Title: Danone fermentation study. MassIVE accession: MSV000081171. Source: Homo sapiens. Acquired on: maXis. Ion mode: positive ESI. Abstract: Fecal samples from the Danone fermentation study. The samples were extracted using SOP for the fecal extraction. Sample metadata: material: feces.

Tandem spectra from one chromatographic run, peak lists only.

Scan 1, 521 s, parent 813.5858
99.0795	9
115.0772	8
117.0912	16
137.1069	9
157.1194	8
175.1340	19
186.1239	10
233.1733	8
291.2121	11
313.1961	17
337.1044	21
389.2579	15
439.2871	9
447.2876	15
525.3509	8
563.3804	11
621.4335	9
677.4485	8
795.5320	7
810.6556	7
811.6118	18
813.5886	100

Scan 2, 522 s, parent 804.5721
117.0912	100
157.1248	15
175.1329	59
186.1239	27
195.1479	13
215.1436	42
233.1754	43
244.1660	30
273.1898	25
291.2175	14
302.7087	13
331.2357	24
355.0255	11
389.2533	20
447.2923	18
476.3341	14
563.3792	14
621.4191	21
622.4217	11
679.4601	14
737.5067	10
801.5564	17

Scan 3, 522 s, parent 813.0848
87.0451	27
99.0810	18
101.0955	16
115.0772	29
117.0937	35
175.1318	35
176.1390	15
233.1757	49
244.1662	20
302.2028	15
337.1044	16
389.2497	23
447.2936	18
506.3375	19
545.3678	18
621.4122	26
679.4625	20
795.5491	24
809.5986	15
810.4957	16
810.6080	38
813.0880	100

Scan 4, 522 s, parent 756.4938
87.0428	21
88.0470	3
131.0320	2
145.0841	2
185.1545	2
186.1276	2
203.1286	3
229.1409	6
258.1662	2
287.1850	3
337.1036	9
338.0984	4
355.1546	2
704.4674	3
733.4980	4
733.9852	3
734.5048	3
753.0272	2
753.5480	2
754.0172	33
754.5228	31
756.4938	100

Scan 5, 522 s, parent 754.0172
87.0437	54
117.0892	7
145.0826	5
166.1264	6
185.1549	7
203.1305	6
258.1672	10
279.1783	6
324.8855	6
337.1045	51
338.1083	10
365.1347	10
705.4716	5
710.4815	5
733.5235	5
733.9869	8
734.4915	7
751.5221	19
752.0099	5
752.0375	7
752.5111	7
754.0201	100

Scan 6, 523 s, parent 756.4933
87.0444	20
117.0906	3
145.0821	1
200.1207	4
203.1270	5
233.1924	2
241.1090	1
258.1669	2
287.1852	3
319.2119	2
337.1039	8
338.1152	1
354.2270	2
733.4985	3
733.9979	4
734.5341	1
753.4886	2
753.5627	2
754.0143	45
754.5203	27
754.5989	2
756.4951	100

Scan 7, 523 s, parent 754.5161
87.0437	86
88.0478	8
99.0791	6
178.0323	7
185.1493	6
200.1214	8
203.1258	31
229.1412	15
233.1699	11
258.1727	7
337.1068	23
357.1873	7
501.2802	8
647.3950	7
704.4553	7
733.4846	16
733.9780	9
751.5293	18
752.0363	26
752.4613	8
752.5460	11
754.5201	100

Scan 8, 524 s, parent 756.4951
87.0442	20
115.0761	2
117.0908	2
157.1239	2
185.1503	2
203.1248	2
229.1407	3
233.1735	1
258.1628	3
287.1856	3
316.2023	1
337.1071	8
338.1093	2
417.2418	2
733.4918	2
733.9882	5
734.4951	3
753.0219	1
753.5836	2
754.0170	39
754.5170	40
756.4941	100

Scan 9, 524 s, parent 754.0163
81.0313	7
87.0442	100
99.0818	5
117.0865	6
166.1314	7
200.1185	6
203.1240	8
258.1625	11
261.1669	6
316.2033	6
337.1014	17
338.1029	9
473.2765	5
533.3256	5
649.4086	6
704.4642	7
704.9696	6
733.4869	19
733.9962	8
751.5361	23
752.0290	18
754.0161	96

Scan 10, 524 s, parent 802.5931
81.0307	15
99.0798	13
101.0953	18
115.0745	16
117.0908	100
157.1215	16
175.1337	50
186.1244	51
215.1440	31
233.1761	42
244.1666	24
273.1877	39
291.2180	17
360.2530	12
389.2607	15
447.2969	24
448.2997	12
505.3381	17
563.3865	21
621.4154	19
679.4657	17
738.4974	12

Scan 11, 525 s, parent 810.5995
99.0801	27
115.0741	56
117.0915	100
175.1329	66
186.1244	31
215.1434	46
244.1696	37
302.2111	66
331.2254	31
389.2495	85
447.2951	65
505.3395	63
563.3828	56
621.4214	50
622.4188	30
679.4689	46
680.4706	24
737.4990	57
738.5003	41
795.5492	55
805.0850	24
810.6079	24

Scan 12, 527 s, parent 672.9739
87.0448	29
99.0802	54
101.0948	31
123.0164	23
157.1261	62
206.1417	34
215.1652	16
239.1568	15
264.1518	15
293.2083	28
302.2147	18
313.2039	20
337.1089	28
338.1060	22
357.2788	17
669.4377	34
669.9380	37
670.4662	31
670.5280	18
670.8857	18
671.4471	23
672.9768	100

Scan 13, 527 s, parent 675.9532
99.0821	6
101.0902	6
157.1227	16
233.1715	4
264.1808	5
291.2268	5
333.2226	4
337.1040	40
338.1046	8
357.2848	4
365.1358	100
366.1430	10
407.2896	4
419.2483	3
606.9954	4
631.3975	5
652.4519	7
672.9724	16
673.4737	27
673.9633	3
674.0038	4
675.9508	54

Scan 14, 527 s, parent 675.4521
81.0303	3
99.0795	4
117.0905	3
145.0881	3
157.1212	7
206.1391	3
235.1571	4
264.1838	3
337.1040	45
338.1044	4
364.9285	3
365.0977	5
365.1353	90
366.1407	9
414.3165	3
425.3667	3
533.3959	3
672.4518	4
672.5343	3
672.9742	29
673.4716	27
675.4470	100

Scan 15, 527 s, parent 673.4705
87.0421	24
99.0794	14
157.1235	30
158.1261	17
176.1427	14
206.1415	25
235.1634	17
247.1859	21
253.1430	15
337.1078	41
365.1332	45
426.2649	20
429.2737	19
573.3289	16
647.4332	15
669.9350	31
670.4360	28
670.4933	26
670.9745	22
671.4132	15
671.5170	35
673.4719	100

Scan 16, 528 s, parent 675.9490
80.9467	4
81.0312	4
99.0810	9
101.0920	5
115.0729	5
130.9137	4
157.1244	7
175.1364	4
264.1941	4
293.2064	4
337.1053	31
338.1071	12
361.1494	4
365.1349	100
366.1374	10
631.4120	5
672.5656	4
672.9666	17
673.4095	7
673.4710	15
673.9716	7
675.9515	59

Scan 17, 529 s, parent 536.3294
117.0904	13
157.1246	7
166.1258	8
253.0413	15
281.2971	21
282.2783	100
283.2858	24
299.3040	21
309.1053	14
327.1197	5
365.1704	22
366.1647	7
421.1916	7
421.2267	13
439.2412	5
447.2950	5
477.2920	18
478.3045	11
479.3125	6
499.2753	23
530.3373	6
534.3682	10

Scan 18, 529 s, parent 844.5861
123.0533	11
213.0069	11
287.1938	10
331.2093	16
337.1088	13
365.1350	65
366.1425	16
433.2124	10
513.3788	11
582.2006	9
808.0022	38
816.0519	11
817.0895	20
840.8992	14
841.2435	20
841.5658	32
841.6747	11
841.9006	30
842.1119	53
842.5600	21
842.6432	23
844.5885	100

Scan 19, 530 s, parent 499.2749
87.0449	17
123.0338	7
162.9097	13
165.1172	7
168.0636	7
171.0177	6
233.1753	7
264.1799	7
284.8111	10
285.8249	11
289.2195	7
297.1245	9
372.2056	6
375.1524	8
405.9996	8
451.7486	7
455.3178	9
457.2805	7
497.2113	7
497.2798	14
497.3851	13
499.2758	100

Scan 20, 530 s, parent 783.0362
87.0438	58
99.0821	13
117.0907	15
175.1298	12
258.1674	27
337.1115	11
365.1342	14
417.2102	11
417.2448	12
510.9014	12
706.5601	11
762.5148	27
763.0067	20
763.5129	18
779.0313	12
779.5074	38
779.5419	28
780.0153	11
780.5497	26
781.0455	21
781.0652	26
783.0386	100

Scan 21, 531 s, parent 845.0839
117.0923	17
175.1335	6
233.1741	4
337.1018	7
365.1374	4
389.2689	3
603.3999	3
679.4590	5
680.4684	3
756.9950	4
807.9905	8
831.2796	4
834.1382	4
840.9000	4
841.2413	7
841.5790	9
841.9171	9
842.1091	18
842.6110	20
843.0822	5
843.5751	12
845.0802	100

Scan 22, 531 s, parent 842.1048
87.0444	17
117.0937	52
118.0949	12
157.1267	21
175.1355	18
203.1283	16
217.0865	11
233.1748	23
302.2071	13
314.2075	12
316.1851	13
337.1023	23
365.1321	34
429.2769	12
564.1382	12
671.3724	13
677.5037	12
756.9938	13
839.2498	14
839.5965	28
840.3024	13
842.1049	100

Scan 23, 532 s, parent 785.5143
81.0306	2
87.0431	20
99.0797	3
101.0949	3
115.0779	2
117.0914	1
200.1195	2
203.1267	3
229.1418	4
261.1656	2
287.1847	2
319.2223	1
341.1942	2
345.2247	2
733.4901	2
733.9867	1
762.5041	5
763.5037	1
781.5626	2
783.0380	43
783.5389	43
785.5167	100

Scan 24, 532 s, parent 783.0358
81.0318	9
87.0450	61
88.0463	7
117.0893	6
200.1242	14
203.1323	15
225.1056	6
233.1764	8
258.1681	6
261.1719	5
316.7072	7
399.2450	6
465.3751	4
734.5006	5
762.5159	11
763.0157	21
779.5098	5
779.5474	5
780.5568	25
781.0695	14
781.2125	6
783.0364	100

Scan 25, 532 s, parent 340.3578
85.0666	3
86.0604	3
89.0173	2
102.0918	2
103.0858	3
105.0349	7
123.1167	2
139.1155	3
140.9609	4
163.0762	14
212.2037	2
223.2158	3
271.2764	2
284.8013	2
298.3069	2
301.1425	4
322.3172	6
324.8629	3
337.1036	4
338.1080	76
338.3429	13
340.3567	100

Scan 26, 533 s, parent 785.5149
81.0323	1
87.0432	12
88.0466	1
115.0749	2
117.0897	4
145.0861	2
200.1230	3
203.1252	3
229.1426	4
258.1645	4
287.1843	3
316.2054	1
762.5156	6
763.0159	5
782.0682	2
782.5632	1
782.8692	1
783.0381	38
783.4117	1
783.5417	32
783.8563	1
785.5156	100

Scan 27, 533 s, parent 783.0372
81.0303	6
87.0444	72
99.0767	7
101.0976	5
117.0900	8
175.1333	5
203.1283	20
229.1391	5
258.1686	8
326.2933	5
337.0945	5
341.1995	5
707.4633	5
739.5065	6
762.5111	21
763.0146	17
763.5273	5
779.4987	7
779.5591	6
780.5634	19
781.0673	11
783.0377	100

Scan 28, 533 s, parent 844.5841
99.0798	2
117.0905	5
157.1214	2
175.1354	3
186.1237	3
233.1694	2
273.1909	2
302.2067	2
337.1031	3
365.1447	2
389.2538	3
563.3757	2
621.4117	2
622.4236	2
737.5034	2
795.5456	2
808.0079	5
841.0990	2
841.5759	4
842.1054	25
842.6102	14
844.5826	100

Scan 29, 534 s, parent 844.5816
99.0784	1
117.0910	3
175.1354	2
215.1479	1
233.1746	1
302.2053	2
337.1049	1
360.2444	2
365.1379	3
389.2484	3
505.3316	2
563.3827	2
619.4044	2
679.4537	2
795.5327	1
833.6023	2
840.9045	2
841.5800	2
841.9105	1
842.1059	19
842.6084	23
844.5820	100

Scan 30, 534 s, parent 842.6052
99.0821	9
101.0950	10
117.0919	28
175.1343	22
186.1209	13
233.1740	14
291.2180	10
337.1035	11
365.1316	11
447.2941	12
505.3252	16
563.3804	10
621.4235	13
679.4587	16
737.5037	9
795.5471	11
833.5970	10
834.0980	10
839.5568	9
839.6337	14
840.6127	10
842.6086	100
